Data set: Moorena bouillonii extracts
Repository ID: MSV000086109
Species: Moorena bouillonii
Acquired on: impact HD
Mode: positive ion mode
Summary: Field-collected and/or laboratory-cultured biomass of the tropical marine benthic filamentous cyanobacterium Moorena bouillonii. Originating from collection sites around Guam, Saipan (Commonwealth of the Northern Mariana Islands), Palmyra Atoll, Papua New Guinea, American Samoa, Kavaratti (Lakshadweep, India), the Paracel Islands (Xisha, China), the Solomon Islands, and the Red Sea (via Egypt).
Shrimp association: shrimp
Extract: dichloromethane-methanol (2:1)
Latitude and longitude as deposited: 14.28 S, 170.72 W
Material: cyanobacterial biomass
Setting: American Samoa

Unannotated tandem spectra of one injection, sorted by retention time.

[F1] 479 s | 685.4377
684.667	1
685.438	100
685.555	1

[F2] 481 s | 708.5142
439.199	22
495.265	85
496.267	23
551.327	100
552.331	32
607.392	74
608.395	33
663.456	50
664.460	24
705.563	9

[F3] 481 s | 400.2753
123.015	1
206.099	2
400.275	100

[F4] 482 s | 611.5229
173.113	1
181.066	1
210.130	2
341.204	1
604.302	1
608.614	1
609.345	2
609.504	19
611.523	100

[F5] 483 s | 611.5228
105.041	1
123.015	2
210.130	3
312.171	1
341.206	1
608.603	1
609.336	1
609.505	31
611.524	100

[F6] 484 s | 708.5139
439.196	15
495.264	100
496.267	29
551.326	87
552.328	35
607.392	79
608.393	35
663.453	49
664.457	28
705.565	16

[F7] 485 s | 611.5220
109.072	3
210.133	8
230.112	4
257.208	3
323.133	2
608.494	3
609.298	3
609.344	6
609.505	94
611.521	100

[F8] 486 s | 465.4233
123.014	4
158.944	4
225.056	4
237.094	4
463.214	7
463.283	8
465.423	100

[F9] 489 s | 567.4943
105.041	1
159.094	1
230.112	1
273.132	6
511.215	1
564.601	1
565.367	1
565.409	1
565.480	17
567.494	100

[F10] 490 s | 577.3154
435.248	4
507.269	7
534.249	5
535.268	56
536.271	30
574.483	5
575.300	5
575.393	6
575.498	5
577.317	100

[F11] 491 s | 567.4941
151.086	1
209.058	1
237.098	1
273.131	8
274.137	1
385.284	1
565.303	1
565.345	2
565.479	38
567.494	100

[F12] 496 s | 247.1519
83.031	4
107.032	12
124.061	100
125.064	2
148.064	31
165.091	14

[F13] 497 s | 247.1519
83.030	6
107.030	3
124.060	100
125.064	8
148.064	28
149.064	6
165.091	14
189.096	3

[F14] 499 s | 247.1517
83.030	6
107.032	15
124.061	100
125.063	7
148.064	16
149.066	8
165.093	15
189.093	2

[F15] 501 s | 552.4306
121.074	11
123.091	12
159.095	11
191.124	13
205.141	30
336.238	16
349.244	11
459.358	22
472.362	23
550.629	100

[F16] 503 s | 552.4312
119.059	23
157.078	22
171.095	12
173.108	9
205.141	47
336.234	18
459.355	21
472.365	23
550.628	100
552.437	9

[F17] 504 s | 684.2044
225.027	22
239.079	39
299.050	26
341.006	21
355.062	42
359.020	100
360.020	30
429.084	45
681.566	84
682.567	48

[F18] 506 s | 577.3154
195.104	8
507.280	9
508.274	5
534.258	4
535.268	73
536.274	26
537.274	5
549.324	4
575.291	6
577.315	100

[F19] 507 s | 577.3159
133.058	4
195.104	7
507.274	7
533.251	3
535.268	52
536.271	20
549.318	3
575.298	10
575.412	11
577.316	100

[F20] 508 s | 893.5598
539.240	100
540.242	38
541.247	5
542.234	3
555.236	3
583.230	4
614.250	3
615.262	27
616.264	8
893.557	30

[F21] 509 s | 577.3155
195.103	6
507.272	8
517.258	5
533.246	7
534.267	6
535.268	51
536.272	21
575.310	6
575.407	12
577.315	100

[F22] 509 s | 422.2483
100.083	8
114.101	100
193.064	10
209.062	7
219.082	7
237.091	10
420.270	7
420.297	9
420.353	6
422.247	30

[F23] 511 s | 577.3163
195.102	9
435.258	5
447.215	5
507.269	6
535.266	59
536.278	28
537.314	5
575.381	7
575.418	7
577.316	100

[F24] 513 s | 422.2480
114.100	100
115.102	8
123.013	6
166.100	8
184.114	14
237.092	6
378.293	8
419.272	8
420.300	10
422.247	22

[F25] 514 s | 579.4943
246.135	3
507.274	2
535.266	27
536.272	9
537.274	3
551.431	3
576.547	6
577.315	40
577.545	3
579.495	100

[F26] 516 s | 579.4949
246.136	2
435.250	2
507.275	1
535.267	21
536.269	5
537.266	1
576.543	4
577.315	26
577.551	4
579.496	100

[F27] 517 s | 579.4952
246.135	2
293.158	1
507.275	2
535.267	17
536.266	6
537.259	1
576.550	4
577.316	26
577.562	1
579.494	100

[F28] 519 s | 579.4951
105.039	2
246.138	3
508.277	2
534.251	2
535.268	21
536.280	6
576.548	5
577.315	36
577.554	4
579.495	100

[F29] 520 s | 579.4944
246.132	5
507.272	4
534.248	2
535.268	26
536.273	8
576.550	5
577.316	37
577.412	2
577.559	3
579.495	100

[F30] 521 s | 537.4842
123.017	3
158.940	3
277.121	3
318.781	3
365.184	3
535.274	4
535.461	5
535.507	13
537.484	100

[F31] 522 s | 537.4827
121.073	2
147.091	3
209.115	3
237.093	5
323.133	2
535.317	2
535.472	7
535.503	12
537.484	100

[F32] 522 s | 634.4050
232.115	15
239.074	37
283.252	8
352.164	51
353.165	14
479.267	29
480.270	10
631.531	8
632.615	16
634.404	100

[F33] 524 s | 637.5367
232.116	4
239.075	24
352.164	26
353.170	8
479.271	12
634.404	31
635.320	7
635.407	20
635.556	10
637.539	100

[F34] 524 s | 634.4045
210.130	13
232.118	10
239.074	56
352.165	53
353.167	9
479.266	26
480.269	9
631.529	16
632.613	16
634.405	100

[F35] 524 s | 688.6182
330.307	5
599.578	5
600.525	6
617.510	5
618.506	4
685.440	39
685.662	5
686.441	20
686.681	8
688.618	100

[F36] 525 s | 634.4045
210.127	9
239.071	38
283.252	10
352.161	60
353.164	12
479.271	28
631.527	10
632.533	10
632.577	11
634.405	100

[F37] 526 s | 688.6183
330.306	4
406.319	4
599.574	5
600.527	6
617.508	5
685.439	44
685.668	9
686.440	23
686.677	4
688.616	100

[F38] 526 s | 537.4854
121.073	4
123.015	5
133.075	3
223.078	3
256.251	4
277.127	6
535.270	8
535.320	6
535.494	16
537.484	100

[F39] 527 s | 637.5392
225.056	6
239.073	13
352.163	18
353.171	4
479.266	4
634.403	23
635.404	19
635.561	5
635.625	4
637.538	100

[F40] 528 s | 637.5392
225.055	8
239.074	12
352.164	14
353.169	5
479.267	7
634.407	20
635.312	3
635.405	14
635.557	6
637.539	100

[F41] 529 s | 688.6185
251.115	3
330.308	4
406.323	3
600.589	3
617.513	6
685.437	33
685.663	6
686.443	20
686.663	4
688.619	100

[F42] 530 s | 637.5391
210.131	9
225.057	8
239.073	19
352.165	18
479.272	7
634.404	30
635.317	5
635.409	22
635.562	6
637.538	100

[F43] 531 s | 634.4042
156.115	9
210.132	19
225.059	16
239.074	29
283.248	10
352.164	46
479.270	23
631.527	9
632.613	12
634.404	100

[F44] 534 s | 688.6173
283.166	4
330.311	3
600.517	4
601.527	3
685.437	29
685.548	3
685.674	5
686.437	15
686.661	4
688.618	100

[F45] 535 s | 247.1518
107.032	7
124.061	100
125.064	3
148.064	29
149.064	3
165.093	10

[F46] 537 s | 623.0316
289.929	7
393.965	19
413.971	9
415.967	10
455.982	16
475.992	17
477.986	27
540.005	81
558.014	28
623.032	100

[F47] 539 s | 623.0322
331.947	10
393.962	19
413.971	14
415.968	12
455.983	17
475.989	24
477.984	30
540.005	84
558.015	27
623.032	100

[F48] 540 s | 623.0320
331.944	12
393.964	20
413.972	16
415.967	15
455.983	20
475.988	24
477.986	36
540.003	90
558.013	37
623.030	100

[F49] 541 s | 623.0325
331.944	12
393.963	22
413.971	14
455.982	16
475.990	20
477.986	41
540.003	87
541.004	13
558.014	41
623.031	100

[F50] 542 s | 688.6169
168.037	3
352.256	3
599.574	6
600.524	6
685.434	32
685.665	8
686.436	21
686.625	4
686.694	7
688.617	100

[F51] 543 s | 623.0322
331.944	8
393.962	19
413.969	14
415.964	10
455.985	16
475.990	24
477.985	25
540.005	77
558.016	24
623.033	100

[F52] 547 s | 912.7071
262.130	6
376.201	6
489.290	3
565.245	2
616.394	4
617.400	3
639.285	3
785.611	3
885.550	2
912.708	100

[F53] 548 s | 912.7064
262.129	7
489.288	5
490.297	2
558.447	2
616.398	6
617.399	2
639.282	2
672.515	2
885.551	2
912.706	100

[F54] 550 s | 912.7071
262.128	5
352.167	3
376.201	3
479.265	2
489.289	4
607.245	2
616.392	5
617.405	2
885.553	3
912.707	100

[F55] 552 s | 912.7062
262.128	6
352.165	2
376.199	2
479.276	2
489.291	5
616.395	6
672.516	2
785.610	3
885.541	2
912.706	100

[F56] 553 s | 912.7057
262.127	10
376.201	6
479.266	2
489.290	5
558.453	2
616.395	7
639.278	3
672.516	4
786.611	2
912.707	100

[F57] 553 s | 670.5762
104.966	3
120.014	4
226.934	4
283.252	5
290.232	4
374.258	47
375.264	15
585.572	5
668.621	3
670.576	100

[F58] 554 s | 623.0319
331.943	11
393.963	24
413.971	17
455.983	20
475.989	20
477.985	32
540.004	85
541.007	11
558.013	28
623.032	100

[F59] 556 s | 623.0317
393.964	24
413.970	16
415.966	14
455.982	17
475.988	21
477.986	37
540.004	100
541.006	13
558.015	29
623.031	92

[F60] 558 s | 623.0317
331.945	12
393.964	20
413.971	17
415.967	14
455.982	18
475.989	21
477.986	35
540.003	87
558.014	27
623.032	100
